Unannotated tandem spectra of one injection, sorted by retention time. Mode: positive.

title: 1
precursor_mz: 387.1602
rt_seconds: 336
m/z|Intensity
132.0752|51
136.9188|100
154.9321|21
172.9433|34
175.0178|33
190.9421|38
198.8683|44
201.9726|34
237.2286|44
246.9157|36
308.8570|29
314.8427|29
316.9769|26
341.1257|63
342.1407|51
343.1165|23
344.1594|61
346.1205|29
349.8848|24
359.1338|33
361.1447|31
362.1276|21
364.1430|41
366.1374|26
377.1440|24
377.1883|49
382.1641|27
385.3770|23
//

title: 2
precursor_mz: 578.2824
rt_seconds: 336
m/z|Intensity
96.0690|7
129.0992|14
142.9371|16
143.9365|12
211.1985|16
221.1387|17
289.1383|13
291.1430|17
297.0169|14
311.1271|100
311.1788|14
311.7812|5
312.1272|26
312.1710|14
312.6735|13
313.1227|13
314.1199|10
316.3330|11
328.1484|19
329.1395|13
337.1038|11
352.1526|13
401.3449|16
424.1994|8
461.1841|5
476.2477|9
//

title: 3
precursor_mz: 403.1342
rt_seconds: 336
m/z|Intensity
113.9647|41
136.9190|48
140.0727|53
171.1314|41
211.9214|41
225.1507|50
234.9103|41
237.1215|50
241.1302|41
259.1402|52
260.1429|40
283.1223|51
300.1629|52
321.0816|62
339.0851|40
341.1371|100
341.3181|59
343.1496|39
346.1317|48
359.1433|47
360.1555|43
361.1333|40
364.1423|47
365.2630|38
375.1147|40
378.1097|38
382.1541|43
388.1608|41
//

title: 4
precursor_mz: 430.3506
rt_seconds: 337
m/z|Intensity
88.0798|14
114.0155|5
119.0863|23
132.1019|37
132.1232|8
136.9237|8
137.1284|7
155.0725|7
172.9463|12
183.1367|8
187.7906|5
199.1376|15
227.1658|10
244.8956|5
301.1185|5
307.2590|8
323.1175|6
325.2810|12
326.2699|9
341.1278|24
342.1267|7
359.1395|8
373.1050|7
391.1040|8
400.1948|10
409.1167|7
415.2065|7
430.3551|100
//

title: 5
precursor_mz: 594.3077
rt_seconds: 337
m/z|Intensity
120.9568|8
135.1129|8
142.9365|9
152.1552|6
274.8813|10
289.1415|5
290.1399|6
291.1632|7
297.7713|5
308.1727|5
309.1611|9
310.9955|5
311.1277|100
311.2059|7
312.1351|14
313.1331|10
314.1306|9
329.1316|6
330.1394|5
335.0884|5
345.2262|6
352.1494|8
357.2789|6
383.1559|5
437.1745|7
443.1095|5
453.1929|6
470.2192|6
//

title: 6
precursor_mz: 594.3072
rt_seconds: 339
m/z|Intensity
142.9390|30
194.8657|12
234.8616|19
243.1194|12
286.9016|15
296.2194|22
306.2876|15
311.0657|16
311.1233|100
311.1581|22
327.1087|16
329.1505|13
338.0902|14
371.8581|14
389.0035|15
431.0320|18
432.3000|19
443.0635|10
461.2740|16
465.1076|11
493.0577|11
529.1924|21
533.0225|10
538.9274|16
539.3105|12
547.9412|11
561.2182|10
582.8563|18
//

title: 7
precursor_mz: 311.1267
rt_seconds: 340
m/z|Intensity
98.9113|26
142.9332|23
143.1291|20
145.9254|14
171.0768|15
187.0775|14
201.0780|18
207.0530|19
214.9478|9
229.1116|15
247.1095|22
275.1215|15
286.1090|17
293.2125|18
309.1227|17
309.1786|19
309.2031|13
311.1267|100
//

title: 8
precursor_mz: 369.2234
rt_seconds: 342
m/z|Intensity
99.0398|20
142.9437|40
167.1411|45
187.0014|34
189.1662|40
201.9783|26
205.0868|52
211.0975|28
218.1189|37
229.1086|59
255.1046|47
268.2632|36
270.1355|22
272.8313|38
289.1756|51
291.1770|50
304.1204|22
311.1234|32
313.1253|37
323.1512|16
324.1920|41
329.2370|29
341.1310|33
346.0319|29
357.2602|29
369.2271|100
//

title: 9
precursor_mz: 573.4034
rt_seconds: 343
m/z|Intensity
155.1369|26
212.0981|24
217.1197|100
218.1219|30
229.1089|61
231.9459|25
247.1223|48
248.1213|28
253.0639|25
265.1266|22
295.9799|23
335.1649|23
341.7996|23
375.8056|22
382.2886|24
401.2578|39
402.2654|28
410.1870|29
419.2664|81
420.2719|23
423.2391|29
437.2932|31
438.2726|22
446.2579|24
488.2314|24
553.3152|30
555.3948|24
573.4047|37
//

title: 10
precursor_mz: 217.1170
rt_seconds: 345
m/z|Intensity
80.9464|28
163.1415|39
174.9680|22
176.9696|24
177.1230|41
201.1148|31
202.1254|39
217.1145|100
//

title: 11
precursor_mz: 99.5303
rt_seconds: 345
m/z|Intensity
79.0177|57
87.0048|40
88.0221|100
//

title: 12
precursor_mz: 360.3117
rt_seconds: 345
m/z|Intensity
88.0743|16
114.0878|13
132.1019|26
150.1049|11
151.1443|13
163.0756|12
186.9880|11
191.0247|11
207.0103|8
209.1238|13
211.0948|9
226.9534|14
242.9987|10
247.2285|15
250.0906|13
255.2301|96
256.2353|36
257.9834|11
301.1775|10
302.1823|12
314.2084|8
318.0754|8
331.2171|10
340.2213|11
343.2348|12
358.1893|14
358.2307|10
360.3148|100
//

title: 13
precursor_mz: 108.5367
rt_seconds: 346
m/z|Intensity
87.0030|88
90.9482|84
96.0097|74
99.0221|100
//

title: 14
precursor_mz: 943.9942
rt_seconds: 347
m/z|Intensity
158.0227|33
445.1923|17
455.2739|27
494.2552|21
522.5643|11
523.0552|17
531.5599|9
532.0000|13
532.6743|8
534.9571|25
542.2097|25
551.2601|20
566.1795|26
612.1671|20
619.4240|14
679.4533|22
684.0055|18
693.4644|17
715.1000|16
739.8502|17
785.1952|14
882.4627|20
885.2760|31
941.3357|20
943.9922|100
//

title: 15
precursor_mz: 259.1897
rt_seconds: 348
m/z|Intensity
101.0563|60
103.0566|7
129.0543|85
130.0614|22
147.0649|100
148.0708|40
155.9877|20
168.0819|43
173.1009|35
178.9961|50
182.9710|69
183.0967|34
183.1909|38
187.1187|36
197.0104|43
215.0124|38
223.1036|34
228.1441|24
233.0346|18
238.0437|38
241.1709|22
259.1888|40
//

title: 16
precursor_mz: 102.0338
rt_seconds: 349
m/z|Intensity
79.0170|100
84.9587|31
88.0208|38
97.0305|39
100.0357|26
//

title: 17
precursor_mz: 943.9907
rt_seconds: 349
m/z|Intensity
247.2537|28
256.8322|17
303.0818|43
307.8941|32
360.9150|36
369.0846|36
442.9513|33
517.7811|32
528.0505|24
549.7119|27
597.1164|29
609.2100|27
611.0515|25
613.3240|19
632.7455|30
637.3294|16
662.1128|33
684.1463|31
695.6811|26
701.9085|27
707.5978|29
731.2617|20
733.0853|34
766.8265|17
819.9144|36
845.3146|31
926.0405|36
943.9889|100
//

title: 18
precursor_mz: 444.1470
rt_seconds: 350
m/z|Intensity
90.8932|3
91.0539|39
92.0555|13
137.8839|4
160.9878|3
179.0038|3
215.0296|3
229.1178|3
235.0731|100
251.8921|3
252.8774|3
253.0797|3
276.1021|3
288.9696|3
293.1208|3
298.1078|3
313.9511|3
348.0960|4
373.0721|7
374.0697|6
384.1529|3
391.0845|30
392.0873|5
393.0925|3
403.0197|3
414.9480|4
418.0761|3
420.2659|3
//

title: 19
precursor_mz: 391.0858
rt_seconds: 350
m/z|Intensity
91.0521|100
92.0609|35
140.9943|49
149.0229|26
160.9867|40
179.0038|50
194.1200|13
198.9666|37
212.9938|35
251.0409|24
256.0519|30
263.0273|34
274.1564|37
281.0491|44
290.9059|46
304.1448|24
306.9178|38
325.1450|40
329.1759|14
331.2133|55
340.4119|40
343.2494|45
346.1912|31
358.2004|44
373.2204|26
375.0354|37
389.2439|66
391.0833|46
//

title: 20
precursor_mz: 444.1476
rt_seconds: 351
m/z|Intensity
91.0540|28
111.0420|23
125.0297|18
193.0715|19
201.0047|18
234.9316|22
235.0738|100
235.1048|36
249.9111|30
265.1399|22
267.1377|17
273.2122|28
289.1654|21
297.2328|19
316.1739|20
321.0460|22
321.9086|19
322.0727|25
339.0631|35
345.1448|21
348.1058|18
374.0809|32
378.0518|31
404.0857|16
418.7427|21
419.1740|21
428.3038|18
442.2477|19
//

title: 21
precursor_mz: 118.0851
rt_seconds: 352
m/z|Intensity
105.0152|18
109.5263|27
118.0856|100
//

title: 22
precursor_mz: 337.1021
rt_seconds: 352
m/z|Intensity
82.9476|67
164.0390|7
165.0003|46
192.8726|45
220.0285|57
226.0615|53
247.1250|68
277.9049|94
280.8223|25
289.1451|60
295.0570|30
295.1800|46
318.0396|61
319.2857|38
331.2202|49
337.1029|100
//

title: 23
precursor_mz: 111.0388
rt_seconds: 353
m/z|Intensity
87.0045|46
88.0258|16
96.0087|100
99.0142|36
108.0170|41
//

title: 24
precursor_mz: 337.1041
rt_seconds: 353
m/z|Intensity
99.1131|36
101.0682|36
113.1300|39
156.1389|33
157.0245|10
187.0287|38
189.1471|35
219.1449|35
248.1200|17
257.1377|22
292.1414|34
306.7784|9
313.1907|27
315.0510|29
324.1885|37
335.2087|22
337.1038|100
//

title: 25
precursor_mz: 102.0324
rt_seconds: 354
m/z|Intensity
79.0180|66
87.9754|27
88.0221|58
91.0259|47
91.9177|5
97.0262|100
100.0296|23
//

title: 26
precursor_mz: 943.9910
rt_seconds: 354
m/z|Intensity
272.8116|25
468.0492|24
487.2699|23
496.1172|21
512.9963|20
513.1854|20
527.8259|34
585.2297|23
601.6028|18
603.1935|23
629.9372|18
649.3342|19
657.0214|16
687.2322|23
700.4229|28
709.0040|19
720.1479|27
736.9431|23
744.1871|21
758.8636|20
762.0158|20
839.0766|17
864.9918|23
919.1432|33
927.7701|16
939.5607|21
941.5850|21
943.9830|100
//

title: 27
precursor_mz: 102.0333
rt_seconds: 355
m/z|Intensity
79.0156|62
88.0223|100
97.0272|19
//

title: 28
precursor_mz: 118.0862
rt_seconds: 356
m/z|Intensity
76.8464|2
118.0855|100
//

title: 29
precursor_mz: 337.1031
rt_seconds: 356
m/z|Intensity
125.9249|64
152.0988|31
167.0650|36
221.1180|30
237.0970|27
277.1631|30
294.1937|36
295.1253|36
296.9964|30
297.2014|39
298.1281|23
315.1001|27
319.0970|28
337.1045|100
//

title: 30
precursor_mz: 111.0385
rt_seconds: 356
m/z|Intensity
87.0029|40
88.0247|47
88.0985|13
92.9459|26
96.0086|35
97.0270|100
99.0109|90
99.8944|9
100.0327|67
111.0357|25
//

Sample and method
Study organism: Homo sapiens
Mass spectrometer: maXis
Study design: Personal beauty products brought in by volunteers were analysed by LC-MS/MS to catalogue ingredients that later appear on skin. The products were sampled before the study (T0) and when volunteers returned to their normal routine (weeks 7-9). Each run is one product from one volunteer.
Sample: method: UPLC-Q-TOF maXis positive mode; material: personal beauty product
Title: Personal Beauty products used during T0 and T7-T9
Repository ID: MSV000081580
